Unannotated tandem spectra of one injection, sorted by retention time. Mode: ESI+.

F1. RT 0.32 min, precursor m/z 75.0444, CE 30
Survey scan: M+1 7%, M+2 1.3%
strong (>30%): 75.0445
medium (5-30%): 57.0341
weak (<5%): 56.9653 58.0293 58.0656

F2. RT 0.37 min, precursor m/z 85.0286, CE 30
strong (>30%): 67.0547 85.0287
medium (5-30%): 56.9654 57.0341 57.0705 69.0340
weak (<5%): 53.0028 57.0534 65.0392 68.0248

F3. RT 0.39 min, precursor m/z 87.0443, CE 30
strong (>30%): 69.0703 87.0443
medium (5-30%): 53.0028 59.0497 69.0340 70.0656 71.0131
weak (<5%): 55.0548 60.0449 70.0736

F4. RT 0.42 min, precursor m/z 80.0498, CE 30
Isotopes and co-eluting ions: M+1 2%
strong (>30%): 53.0028 53.0392 80.0498
medium (5-30%): 55.0549 65.0391 66.0469
weak (<5%): 53.9980 62.9904

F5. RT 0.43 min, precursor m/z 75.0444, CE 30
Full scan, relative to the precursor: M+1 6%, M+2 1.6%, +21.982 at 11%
strong (>30%): 75.0445
medium (5-30%): 57.0341
weak (<5%): 56.9653 58.0293 58.0657

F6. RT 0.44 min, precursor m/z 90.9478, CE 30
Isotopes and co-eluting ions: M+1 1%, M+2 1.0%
strong (>30%): 72.9375 90.9479
medium (5-30%): 56.9654 63.0331 65.0391 73.0472
weak (<5%): 55.9348 73.0843

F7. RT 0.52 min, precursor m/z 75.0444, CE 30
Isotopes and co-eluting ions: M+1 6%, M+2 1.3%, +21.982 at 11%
strong (>30%): 75.0445
medium (5-30%): 57.0341
weak (<5%): 58.0293 58.0658

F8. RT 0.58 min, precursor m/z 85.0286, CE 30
strong (>30%): 67.0547 85.0287
medium (5-30%): 56.9654 57.0341 57.0705 69.0340
weak (<5%): 53.0027 57.0533 65.0392 68.0249

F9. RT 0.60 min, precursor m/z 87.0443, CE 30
strong (>30%): 69.0703 87.0443
medium (5-30%): 53.0028 59.0497 60.0449 69.0340 70.0656 70.0736 71.0132 71.0496

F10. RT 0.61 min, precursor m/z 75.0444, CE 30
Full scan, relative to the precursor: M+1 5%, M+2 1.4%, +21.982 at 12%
strong (>30%): 75.0445
medium (5-30%): 57.0341
weak (<5%): 56.9653 58.0294 58.0657

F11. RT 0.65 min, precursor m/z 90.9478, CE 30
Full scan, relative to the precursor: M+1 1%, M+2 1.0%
strong (>30%): 72.9375 90.9479
medium (5-30%): 56.9654 65.0391 73.0472
weak (<5%): 55.9350 61.0111 63.0330 73.0845 73.9381

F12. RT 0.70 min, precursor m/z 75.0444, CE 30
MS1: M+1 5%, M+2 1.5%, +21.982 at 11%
strong (>30%): 75.0445
medium (5-30%): 57.0341
weak (<5%): 56.9655 58.0294 58.0656

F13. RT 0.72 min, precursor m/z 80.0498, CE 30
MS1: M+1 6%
strong (>30%): 53.0392 80.0498
medium (5-30%): 53.0028 55.0549 65.0391 66.0470
weak (<5%): 51.0236 53.9980 56.9654 62.9904

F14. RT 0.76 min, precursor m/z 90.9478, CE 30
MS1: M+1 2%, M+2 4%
strong (>30%): 72.9375 90.9479
medium (5-30%): 56.9653 65.0391 73.0472
weak (<5%): 63.0327 73.0841 73.9376 88.0042

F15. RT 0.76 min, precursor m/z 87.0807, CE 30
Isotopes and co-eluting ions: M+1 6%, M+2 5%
strong (>30%): 69.0704
medium (5-30%): 53.0028 59.0498 60.0449 69.0340 70.0656 71.0132 71.0496 87.0807
weak (<5%): 55.0548

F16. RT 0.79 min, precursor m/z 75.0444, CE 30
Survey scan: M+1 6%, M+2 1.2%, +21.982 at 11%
strong (>30%): 75.0445
medium (5-30%): 57.0341
weak (<5%): 56.9654 58.0293 58.0375 58.0657

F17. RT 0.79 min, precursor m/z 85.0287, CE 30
strong (>30%): 67.0547 85.0287
medium (5-30%): 56.9654 57.0341 57.0705 69.0339
weak (<5%): 53.0028 57.0534 65.0391 68.0248

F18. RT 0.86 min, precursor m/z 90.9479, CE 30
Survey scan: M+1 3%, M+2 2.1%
strong (>30%): 72.9376 90.9479
medium (5-30%): 56.9654 65.0391 73.0472
weak (<5%): 61.0109 63.0331 73.9379 79.0180 88.0233

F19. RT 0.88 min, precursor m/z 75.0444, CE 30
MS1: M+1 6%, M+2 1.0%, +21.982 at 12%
strong (>30%): 75.0445
medium (5-30%): 57.0341
weak (<5%): 56.9654 58.0293 58.0656

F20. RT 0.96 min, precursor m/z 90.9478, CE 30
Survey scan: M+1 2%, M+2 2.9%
strong (>30%): 72.9375 90.9479
medium (5-30%): 56.9649 65.0391 73.0472
weak (<5%): 55.9347 63.0328 73.0840 73.9377 88.0226

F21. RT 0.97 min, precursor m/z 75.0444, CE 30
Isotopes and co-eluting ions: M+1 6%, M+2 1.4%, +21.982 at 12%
strong (>30%): 75.0445
medium (5-30%): 57.0341
weak (<5%): 56.9654 58.0293 58.0656

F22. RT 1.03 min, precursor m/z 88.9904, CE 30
strong (>30%): 61.0290
medium (5-30%): 72.0812 88.9905
weak (<5%): 57.0342 62.0323 70.9801 72.0448

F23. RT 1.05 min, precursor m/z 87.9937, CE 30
strong (>30%): 61.0290
medium (5-30%): 72.0812 87.9936
weak (<5%): 57.0341 69.9833 70.0655 70.9802 71.0132 71.0496 72.0448

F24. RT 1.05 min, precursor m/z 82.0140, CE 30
strong (>30%): 55.0549 71.0295 80.0347
medium (5-30%): 53.0028 80.0579
weak (<5%): 53.0393 54.0426 55.0185 62.0242 67.0422

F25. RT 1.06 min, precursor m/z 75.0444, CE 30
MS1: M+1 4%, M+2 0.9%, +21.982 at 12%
strong (>30%): 75.0445
medium (5-30%): 57.0341
weak (<5%): 58.0294 58.0374 58.0657

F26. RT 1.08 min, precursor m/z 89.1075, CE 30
strong (>30%): 61.0290 72.0812
medium (5-30%): 70.9801
weak (<5%): 57.0341 62.0323 72.0449 73.0845

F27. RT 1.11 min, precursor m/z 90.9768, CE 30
strong (>30%): 65.0391 72.9376 73.0473
medium (5-30%): 62.9823 90.9767
weak (<5%): 61.0110 63.0332 63.9116 73.0847 73.9380

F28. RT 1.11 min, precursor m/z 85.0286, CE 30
strong (>30%): 85.0287
medium (5-30%): 57.0341 57.0705 67.0547 69.0340
weak (<5%): 55.0548 56.0500 57.0536 58.0656 65.0392

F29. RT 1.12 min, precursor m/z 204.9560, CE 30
strong (>30%): 90.9768
weak (<5%): 149.0226

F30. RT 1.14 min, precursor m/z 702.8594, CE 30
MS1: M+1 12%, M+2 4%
strong (>30%): 90.9768 158.9633 226.9503
medium (5-30%): 294.9373 362.9243 430.9113
weak (<5%): 227.9535 498.8985

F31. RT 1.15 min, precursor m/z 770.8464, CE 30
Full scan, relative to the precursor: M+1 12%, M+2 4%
strong (>30%): 90.9768 158.9634 226.9503
medium (5-30%): 294.9374 362.9243 430.9115
weak (<5%): 227.9536 498.8993

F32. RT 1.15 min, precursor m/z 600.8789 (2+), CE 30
strong (>30%): 90.9768 158.9634 226.9505
medium (5-30%): 362.9244 430.9117
weak (<5%): 191.0757 227.9540 294.9373 498.8986 566.8859

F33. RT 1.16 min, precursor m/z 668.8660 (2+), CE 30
strong (>30%): 158.9634 226.9504
medium (5-30%): 294.9374 362.9244 430.9116 498.8987 566.8858
weak (<5%): 227.9536 431.9151 634.8718

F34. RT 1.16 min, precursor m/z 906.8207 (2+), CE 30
strong (>30%): 226.9503 362.9243 430.9115
medium (5-30%): 158.9633 294.9372 498.8986 566.8855
weak (<5%): 634.8721 702.8591 770.8466

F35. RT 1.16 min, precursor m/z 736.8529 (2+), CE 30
strong (>30%): 158.9634 226.9504
medium (5-30%): 294.9373 362.9244 430.9115 498.8986 566.8856 634.8725
weak (<5%): 227.9536 702.8591

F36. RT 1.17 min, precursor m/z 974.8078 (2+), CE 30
strong (>30%): 226.9503 362.9243 430.9115
medium (5-30%): 158.9633 294.9373 498.8987 566.8856 634.8723 702.8591
weak (<5%): 770.8464

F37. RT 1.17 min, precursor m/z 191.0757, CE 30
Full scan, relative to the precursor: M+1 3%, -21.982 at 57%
strong (>30%): 191.0759
weak (<5%): 122.9242

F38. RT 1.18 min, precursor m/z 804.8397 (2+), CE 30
strong (>30%): 158.9634 226.9504 362.9244 430.9115
medium (5-30%): 294.9373 498.8989 566.8858 634.8724 702.8594
weak (<5%): 770.8469

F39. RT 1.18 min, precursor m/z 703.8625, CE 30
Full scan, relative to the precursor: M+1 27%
strong (>30%): 90.9768 158.9633 226.9504
medium (5-30%): 159.9667 227.9537 228.9546 362.9243 363.9276 430.9113 431.9151

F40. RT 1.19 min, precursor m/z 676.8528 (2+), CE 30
strong (>30%): 158.9634 226.9504 242.9243
medium (5-30%): 106.9505 174.9372 362.9244 378.8982 430.9117 446.8856 498.8988

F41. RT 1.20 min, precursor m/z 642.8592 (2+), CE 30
strong (>30%): 90.9768 158.9634 226.9505 242.9243
medium (5-30%): 106.9505 174.9373 362.9244 378.8984 430.9119 446.8852

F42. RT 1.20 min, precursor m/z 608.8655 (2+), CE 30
strong (>30%): 90.9768 158.9634 226.9504 242.9244
medium (5-30%): 106.9506 174.9373 362.9247 378.8982 430.9115 446.8842

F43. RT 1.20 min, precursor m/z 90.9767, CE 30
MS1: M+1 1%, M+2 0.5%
strong (>30%): 54.1161 62.9823 66.8860 69.6415 73.6872 90.9770

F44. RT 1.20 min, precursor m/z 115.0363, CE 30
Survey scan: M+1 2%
strong (>30%): 70.0656
medium (5-30%): 86.9930 105.0032 115.0362
weak (<5%): 76.9938 78.8892

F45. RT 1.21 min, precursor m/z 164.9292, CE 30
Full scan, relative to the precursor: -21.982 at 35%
strong (>30%): 164.9293
medium (5-30%): 62.9823

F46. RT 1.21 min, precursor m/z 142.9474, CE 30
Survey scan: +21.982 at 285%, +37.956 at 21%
strong (>30%): 124.9372 142.9475
weak (<5%): 67.8136

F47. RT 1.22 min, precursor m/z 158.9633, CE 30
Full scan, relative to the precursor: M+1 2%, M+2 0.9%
strong (>30%): 90.9768
weak (<5%): 68.5234 68.5272

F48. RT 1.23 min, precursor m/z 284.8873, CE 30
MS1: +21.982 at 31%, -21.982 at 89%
strong (>30%): 164.9294
medium (5-30%): 266.8769
weak (<5%): 80.9481 90.9768 284.8874

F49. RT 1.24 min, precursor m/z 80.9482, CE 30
strong (>30%): 80.9482
weak (<5%): 69.0009

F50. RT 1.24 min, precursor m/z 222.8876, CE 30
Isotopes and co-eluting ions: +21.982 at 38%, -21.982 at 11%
strong (>30%): 164.9294
medium (5-30%): 96.9219

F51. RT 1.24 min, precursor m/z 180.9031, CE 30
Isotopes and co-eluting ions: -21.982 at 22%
strong (>30%): 180.9032
weak (<5%): 78.9559 128.1512 146.9944

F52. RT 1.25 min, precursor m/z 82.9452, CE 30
strong (>30%): 82.9452
weak (<5%): 55.0546 56.0501 68.9792

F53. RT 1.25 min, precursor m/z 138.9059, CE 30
strong (>30%): 80.9482
weak (<5%): 70.1233

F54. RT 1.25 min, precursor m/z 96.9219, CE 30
strong (>30%): 96.9219
medium (5-30%): 68.5682
weak (<5%): 65.4850 76.2735 85.9751

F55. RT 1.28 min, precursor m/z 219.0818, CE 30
strong (>30%): 82.9452 90.9769 159.0499 219.0819
medium (5-30%): 62.9823 177.0603
weak (<5%): 67.9504 80.9482 86.9932 202.0556

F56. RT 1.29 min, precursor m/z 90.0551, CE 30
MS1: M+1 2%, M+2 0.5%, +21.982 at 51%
strong (>30%): 90.0552
medium (5-30%): 72.0448
weak (<5%): 50.0413 62.9822 72.0810

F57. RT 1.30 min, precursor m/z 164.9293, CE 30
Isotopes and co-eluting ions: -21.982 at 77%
strong (>30%): 164.9293
medium (5-30%): 62.9823
weak (<5%): 120.0029 121.0064

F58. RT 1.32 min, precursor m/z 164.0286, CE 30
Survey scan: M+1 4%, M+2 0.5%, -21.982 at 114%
strong (>30%): 62.9823 120.0029 164.0287
medium (5-30%): 120.9658

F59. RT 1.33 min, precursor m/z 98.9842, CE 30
strong (>30%): 98.9842
weak (<5%): 55.0548 79.0546 81.0702

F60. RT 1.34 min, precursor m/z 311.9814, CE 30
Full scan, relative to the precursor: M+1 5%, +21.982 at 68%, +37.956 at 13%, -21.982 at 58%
strong (>30%): 164.9294
medium (5-30%): 192.0235 214.0053
weak (<5%): 215.0086 311.9818

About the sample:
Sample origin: Homo sapiens
Sample: treatment: nicotinamide 10 mM for 6 h, then pyruvate deprivation; material: colorectal cancer cells; method: positive mode, HSS T3 reversed phase; time: 72 h pyruvate deprivation; strain: RKO; chromatography: Reversed phase; ACQUITY UPLC HSS T3 (100 x 2.1mm,1.8um)
Study: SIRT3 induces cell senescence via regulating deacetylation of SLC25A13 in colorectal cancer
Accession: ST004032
